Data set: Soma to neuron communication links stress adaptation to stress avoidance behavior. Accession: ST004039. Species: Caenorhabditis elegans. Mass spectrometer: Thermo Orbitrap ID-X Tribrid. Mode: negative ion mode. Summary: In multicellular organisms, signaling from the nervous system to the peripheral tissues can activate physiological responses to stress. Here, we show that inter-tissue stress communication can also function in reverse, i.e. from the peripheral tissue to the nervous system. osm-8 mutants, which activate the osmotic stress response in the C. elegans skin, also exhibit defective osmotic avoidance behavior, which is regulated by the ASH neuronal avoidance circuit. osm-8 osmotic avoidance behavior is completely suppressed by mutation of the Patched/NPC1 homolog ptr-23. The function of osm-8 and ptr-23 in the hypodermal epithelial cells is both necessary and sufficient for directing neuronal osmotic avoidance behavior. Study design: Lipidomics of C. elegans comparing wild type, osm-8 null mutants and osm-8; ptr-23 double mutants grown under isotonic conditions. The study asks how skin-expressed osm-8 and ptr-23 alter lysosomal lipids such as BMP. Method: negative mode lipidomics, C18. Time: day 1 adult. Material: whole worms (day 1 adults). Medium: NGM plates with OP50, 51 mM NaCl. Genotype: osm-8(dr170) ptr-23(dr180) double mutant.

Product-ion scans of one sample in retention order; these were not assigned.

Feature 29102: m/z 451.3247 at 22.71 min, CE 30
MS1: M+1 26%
over 40%:
121.0294
up to 10%:
83.0357, 291.7230, 294.1618

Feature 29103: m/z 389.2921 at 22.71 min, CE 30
over 40%:
59.0138
up to 10%:
61.9882, 143.9919

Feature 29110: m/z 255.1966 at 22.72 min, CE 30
over 40%:
255.2329

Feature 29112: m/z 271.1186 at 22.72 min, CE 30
over 40%:
187.7974, 227.8562

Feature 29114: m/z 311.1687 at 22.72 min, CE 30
over 40%:
223.2083, 311.1705
10 to 40%:
83.0251, 196.8400, 267.1956, 270.2624

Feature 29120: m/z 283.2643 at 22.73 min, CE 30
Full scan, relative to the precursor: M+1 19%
over 40%:
283.2643
up to 10%:
283.1832, 283.1990, 283.3468

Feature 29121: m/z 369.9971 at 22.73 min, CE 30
over 40%:
59.0138, 141.0171
10 to 40%:
99.0091, 193.2011, 243.0426, 272.0909

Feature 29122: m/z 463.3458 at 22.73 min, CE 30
over 40%:
283.2636
10 to 40%:
59.0139, 65.3575, 67.6803, 175.5635, 189.9553, 279.5656

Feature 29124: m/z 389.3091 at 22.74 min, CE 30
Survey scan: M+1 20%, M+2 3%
over 40%:
59.0139
up to 10%:
143.9912

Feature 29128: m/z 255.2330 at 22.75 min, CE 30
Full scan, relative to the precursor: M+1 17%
over 40%:
255.2331
up to 10%:
255.1620, 255.3036

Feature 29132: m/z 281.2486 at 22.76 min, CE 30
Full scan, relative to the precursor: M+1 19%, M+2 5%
over 40%:
281.2486
up to 10%:
116.9723

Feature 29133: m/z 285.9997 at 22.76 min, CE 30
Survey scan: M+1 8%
over 40%:
59.0138
10 to 40%:
121.0300, 122.0326, 225.9792

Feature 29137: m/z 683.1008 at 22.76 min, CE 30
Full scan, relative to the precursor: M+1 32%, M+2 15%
over 40%:
74.5458, 93.7858, 253.6785, 293.6398, 486.4623

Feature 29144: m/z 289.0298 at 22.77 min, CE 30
over 40%:
59.0138
10 to 40%:
60.0173, 228.9747
up to 10%:
61.9883, 74.0816, 186.9643, 203.9762, 204.9743, 229.9844

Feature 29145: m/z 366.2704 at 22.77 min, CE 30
over 40%:
119.9472, 121.0293, 284.2689
10 to 40%:
60.0579, 61.9885, 104.1283, 145.9954, 203.0325, 313.7670, 366.2681

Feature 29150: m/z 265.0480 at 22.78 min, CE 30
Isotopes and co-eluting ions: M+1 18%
over 40%:
121.0295
10 to 40%:
71.5320, 75.5703, 97.1375

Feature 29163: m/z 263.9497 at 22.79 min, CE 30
over 40%:
52.5993, 55.1331, 59.0141, 83.8043, 102.3291, 130.4609, 250.5724

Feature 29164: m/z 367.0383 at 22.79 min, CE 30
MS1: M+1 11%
over 40%:
121.0295
10 to 40%:
146.0673, 203.0336, 284.2683

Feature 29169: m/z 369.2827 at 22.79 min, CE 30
over 40%:
369.2821
10 to 40%:
59.0138, 61.9881, 79.9651, 99.0086

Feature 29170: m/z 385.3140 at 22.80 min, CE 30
over 40%:
68.8823, 131.9072, 168.9790, 369.2873, 385.3162

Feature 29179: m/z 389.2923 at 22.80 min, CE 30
over 40%:
59.0138
up to 10%:
100.9338, 143.9913

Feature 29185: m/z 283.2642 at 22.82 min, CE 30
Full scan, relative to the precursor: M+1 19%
over 40%:
283.2643
up to 10%:
283.1829, 283.3289, 283.3464

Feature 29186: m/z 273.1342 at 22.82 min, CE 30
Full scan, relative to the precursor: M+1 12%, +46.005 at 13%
over 40%:
59.0141, 96.8632, 111.9605, 273.1361

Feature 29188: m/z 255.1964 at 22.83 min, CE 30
over 40%:
255.2329

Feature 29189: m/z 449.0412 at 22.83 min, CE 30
over 40%:
121.0297, 203.0333
10 to 40%:
59.0138, 106.1266, 141.0171, 389.8125

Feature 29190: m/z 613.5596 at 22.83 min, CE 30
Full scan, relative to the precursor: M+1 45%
over 40%:
283.2648
10 to 40%:
149.1078, 181.8391, 203.0330

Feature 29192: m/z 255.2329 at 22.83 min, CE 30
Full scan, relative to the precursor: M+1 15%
over 40%:
255.2329
up to 10%:
255.1618, 255.2045, 255.2873, 255.3037

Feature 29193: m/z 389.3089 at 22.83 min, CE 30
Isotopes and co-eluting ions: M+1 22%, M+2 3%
over 40%:
59.0138
up to 10%:
61.9883, 143.9915

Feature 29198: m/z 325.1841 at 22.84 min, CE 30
over 40%:
325.1831
10 to 40%:
58.1880, 144.7654, 153.9112, 226.6218

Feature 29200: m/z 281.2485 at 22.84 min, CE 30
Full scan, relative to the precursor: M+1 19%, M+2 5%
over 40%:
281.2487
up to 10%:
116.9724

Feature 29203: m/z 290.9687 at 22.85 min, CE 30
over 40%:
61.9883
up to 10%:
59.0141, 127.0014, 197.2088, 252.8362

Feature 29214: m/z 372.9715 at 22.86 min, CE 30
over 40%:
61.9882
10 to 40%:
59.0141, 127.0015, 141.0179, 143.9917, 339.2925

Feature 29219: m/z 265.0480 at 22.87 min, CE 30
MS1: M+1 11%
over 40%:
121.0294
10 to 40%:
96.9599
up to 10%:
109.0191

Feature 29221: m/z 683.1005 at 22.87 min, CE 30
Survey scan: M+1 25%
over 40%:
87.4208, 154.8391

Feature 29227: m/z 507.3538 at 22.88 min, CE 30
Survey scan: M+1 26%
over 40%:
59.0138
10 to 40%:
181.4095, 190.2843

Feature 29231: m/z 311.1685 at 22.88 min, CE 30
over 40%:
223.2069, 267.1983, 311.1707
10 to 40%:
83.0251, 84.1205, 118.9502, 179.7907

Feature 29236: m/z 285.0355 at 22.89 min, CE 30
over 40%:
121.0293
10 to 40%:
59.0137, 203.0326

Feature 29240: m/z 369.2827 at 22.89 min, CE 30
over 40%:
59.0140, 369.2833
10 to 40%:
61.9882, 99.0087, 119.9471, 141.0168

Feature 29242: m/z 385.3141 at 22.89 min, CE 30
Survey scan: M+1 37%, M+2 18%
over 40%:
74.9919, 159.5231, 369.2832
10 to 40%:
112.5865, 138.2116

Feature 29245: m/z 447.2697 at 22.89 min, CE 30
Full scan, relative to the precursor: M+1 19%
over 40%:
104.0029, 108.8854, 141.0169, 283.2641, 365.2642, 439.5381
10 to 40%:
269.8132, 344.3691

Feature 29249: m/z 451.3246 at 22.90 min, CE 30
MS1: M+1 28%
over 40%:
121.0293
up to 10%:
158.9031, 167.9916, 315.3533

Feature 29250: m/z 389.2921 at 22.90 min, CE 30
over 40%:
59.0138
up to 10%:
143.9918

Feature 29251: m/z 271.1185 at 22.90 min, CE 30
over 40%:
52.3618, 60.6650, 210.4438

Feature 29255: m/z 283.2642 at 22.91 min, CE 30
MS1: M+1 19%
over 40%:
283.2642
up to 10%:
283.1836, 283.1987, 283.3470

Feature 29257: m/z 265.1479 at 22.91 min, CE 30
over 40%:
121.0294, 265.1475
10 to 40%:
81.0833, 124.9392, 260.7620

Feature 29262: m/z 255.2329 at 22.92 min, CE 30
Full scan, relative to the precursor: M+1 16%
over 40%:
255.2330
up to 10%:
255.1618, 255.2047, 255.2885, 255.3031

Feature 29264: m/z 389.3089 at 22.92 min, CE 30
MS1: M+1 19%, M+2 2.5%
over 40%:
59.0139
up to 10%:
61.9885, 143.9913

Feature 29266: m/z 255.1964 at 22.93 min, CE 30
over 40%:
255.2328
up to 10%:
255.2035

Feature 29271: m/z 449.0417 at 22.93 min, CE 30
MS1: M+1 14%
over 40%:
121.0294, 141.0167, 203.0329
10 to 40%:
287.2481, 306.2322

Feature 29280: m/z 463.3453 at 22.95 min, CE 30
over 40%:
283.2647
10 to 40%:
59.0138, 115.1492, 403.3108

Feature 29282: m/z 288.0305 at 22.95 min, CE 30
over 40%:
59.0139
10 to 40%:
203.9730, 227.9731
up to 10%:
61.9884, 185.9624, 228.9807

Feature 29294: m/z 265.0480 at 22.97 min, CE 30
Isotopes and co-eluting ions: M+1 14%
over 40%:
121.0292
10 to 40%:
58.6436, 71.7695, 75.2262, 79.2989, 83.2653, 93.7694, 112.4818, 145.9734, 160.7837

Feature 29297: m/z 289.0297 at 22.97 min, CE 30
over 40%:
59.0138
10 to 40%:
60.0173, 228.9754
up to 10%:
61.9883, 67.9308, 120.8529, 146.9653, 163.8642, 186.9643, 204.9750

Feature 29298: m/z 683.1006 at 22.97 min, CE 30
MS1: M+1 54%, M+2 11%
over 40%:
291.5717, 373.0759

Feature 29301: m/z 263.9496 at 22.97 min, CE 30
over 40%:
59.0139, 78.4096, 90.3061, 92.2231, 102.1432, 118.2078, 188.7592, 245.9488

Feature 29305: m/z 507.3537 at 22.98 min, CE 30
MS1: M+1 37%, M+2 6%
over 40%:
59.0138
10 to 40%:
65.4423, 77.5098, 79.3735, 100.4346, 140.2366, 439.4466

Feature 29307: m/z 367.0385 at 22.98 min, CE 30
over 40%:
121.0294, 203.0325
10 to 40%:
59.0138, 141.0168, 284.2677, 308.9698
up to 10%:
61.9883, 119.9468, 266.9231, 283.2643, 284.2274, 285.2713, 306.9895, 324.9653

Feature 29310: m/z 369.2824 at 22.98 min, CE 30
over 40%:
59.0139, 369.2832
10 to 40%:
74.0355, 99.0089, 141.0174, 146.9674, 179.1615

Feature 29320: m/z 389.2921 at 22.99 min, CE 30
over 40%:
59.0138
up to 10%:
61.9884, 143.9914

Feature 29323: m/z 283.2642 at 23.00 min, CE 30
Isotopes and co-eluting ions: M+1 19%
over 40%:
283.2642
up to 10%:
283.1828, 283.1980, 283.3469

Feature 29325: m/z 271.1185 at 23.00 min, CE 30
over 40%:
61.1728, 61.4073, 106.9979, 228.6576

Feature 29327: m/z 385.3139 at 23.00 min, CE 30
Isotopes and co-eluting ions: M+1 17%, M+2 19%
over 40%:
56.6226, 277.2087, 369.2827, 385.3137

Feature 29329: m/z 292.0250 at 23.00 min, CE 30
over 40%:
59.0138, 61.9883, 248.2017
10 to 40%:
143.1608, 193.1600

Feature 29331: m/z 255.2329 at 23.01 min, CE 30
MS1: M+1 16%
over 40%:
255.2328
up to 10%:
255.1627, 255.3038

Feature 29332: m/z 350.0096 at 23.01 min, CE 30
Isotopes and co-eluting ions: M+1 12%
over 40%:
59.0139, 121.0292
10 to 40%:
103.4492, 147.5145, 236.5523, 267.2363

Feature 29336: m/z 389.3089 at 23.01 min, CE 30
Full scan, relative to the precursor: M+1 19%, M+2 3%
over 40%:
59.0139
up to 10%:
61.9883, 143.9913

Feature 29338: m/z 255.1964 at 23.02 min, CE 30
over 40%:
255.2328
up to 10%:
255.2047

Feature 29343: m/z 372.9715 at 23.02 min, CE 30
over 40%:
61.9882
10 to 40%:
50.8946, 127.0017, 132.8337, 141.0174, 236.0955

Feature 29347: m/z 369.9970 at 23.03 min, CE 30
over 40%:
59.0140, 61.9883, 141.0168
10 to 40%:
283.8984

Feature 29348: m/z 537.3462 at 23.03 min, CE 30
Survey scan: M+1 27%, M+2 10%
over 40%:
59.0139, 161.1073, 215.9256, 310.9987, 451.7055

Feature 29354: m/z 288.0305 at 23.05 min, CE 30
over 40%:
59.0139
10 to 40%:
203.9730, 227.9731
up to 10%:
61.9884, 185.9622, 228.9806

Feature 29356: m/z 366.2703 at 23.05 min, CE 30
over 40%:
119.9473, 121.0294, 203.0335, 284.2692
10 to 40%:
63.8863, 86.0116, 143.0308

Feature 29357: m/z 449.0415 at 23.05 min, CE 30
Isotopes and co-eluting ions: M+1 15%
over 40%:
121.0298, 141.0168, 203.0333
10 to 40%:
223.8096

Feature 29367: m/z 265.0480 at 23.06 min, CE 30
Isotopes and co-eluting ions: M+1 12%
over 40%:
121.0294
10 to 40%:
53.4239, 67.9061

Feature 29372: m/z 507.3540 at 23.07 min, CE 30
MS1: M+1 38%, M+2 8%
over 40%:
59.0136
10 to 40%:
149.0856, 203.2044, 447.3318

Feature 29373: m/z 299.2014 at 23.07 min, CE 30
over 40%:
59.0136, 217.0040, 299.2030
10 to 40%:
254.1922

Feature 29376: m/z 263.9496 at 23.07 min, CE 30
over 40%:
57.9966, 135.9080, 136.9959, 156.0092, 161.9197

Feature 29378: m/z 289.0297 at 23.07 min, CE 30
over 40%:
59.0138
10 to 40%:
60.0172, 228.9748
up to 10%:
61.9883, 175.2052, 186.9639, 204.9753, 229.1122, 229.9824, 287.2307

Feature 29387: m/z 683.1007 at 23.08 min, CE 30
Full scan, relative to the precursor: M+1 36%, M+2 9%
over 40%:
110.9929, 115.8678, 664.6531, 678.4669

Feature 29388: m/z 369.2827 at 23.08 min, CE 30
over 40%:
59.0139, 369.2833
10 to 40%:
50.9117, 99.0092, 141.0173, 188.0007, 198.9123

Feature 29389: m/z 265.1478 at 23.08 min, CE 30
over 40%:
121.0294
10 to 40%:
265.1485
up to 10%:
55.0126, 84.0865, 96.9609

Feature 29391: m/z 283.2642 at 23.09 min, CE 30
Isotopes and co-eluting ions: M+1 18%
over 40%:
283.2643
up to 10%:
283.3470

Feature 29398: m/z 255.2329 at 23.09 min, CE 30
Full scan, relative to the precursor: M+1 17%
over 40%:
255.2330
up to 10%:
255.1619, 255.3035

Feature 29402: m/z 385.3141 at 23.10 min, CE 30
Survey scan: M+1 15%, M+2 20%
over 40%:
185.7951, 206.9484, 219.9576, 369.2873, 385.3172

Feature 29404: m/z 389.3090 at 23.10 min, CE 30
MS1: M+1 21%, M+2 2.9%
over 40%:
59.0139
up to 10%:
61.9882, 143.9915

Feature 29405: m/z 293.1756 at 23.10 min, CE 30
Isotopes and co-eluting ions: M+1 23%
over 40%:
193.1586, 249.1866, 293.1778
10 to 40%:
61.9883, 221.1536

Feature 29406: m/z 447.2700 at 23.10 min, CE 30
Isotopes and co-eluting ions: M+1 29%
over 40%:
283.2656, 365.2640
10 to 40%:
94.1217, 97.6584, 98.2561

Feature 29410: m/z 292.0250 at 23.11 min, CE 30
over 40%:
59.0139, 61.9883, 248.2029
10 to 40%:
92.3788, 105.4084, 107.1944

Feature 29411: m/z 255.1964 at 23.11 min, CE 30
over 40%:
255.2329

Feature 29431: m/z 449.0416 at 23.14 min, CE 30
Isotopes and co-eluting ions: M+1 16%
over 40%:
121.0297, 203.0339
10 to 40%:
105.8973, 141.0173, 310.7473

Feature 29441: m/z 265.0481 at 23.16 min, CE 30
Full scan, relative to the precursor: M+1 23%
over 40%:
121.0294
10 to 40%:
89.0621
up to 10%:
54.9291, 102.0470
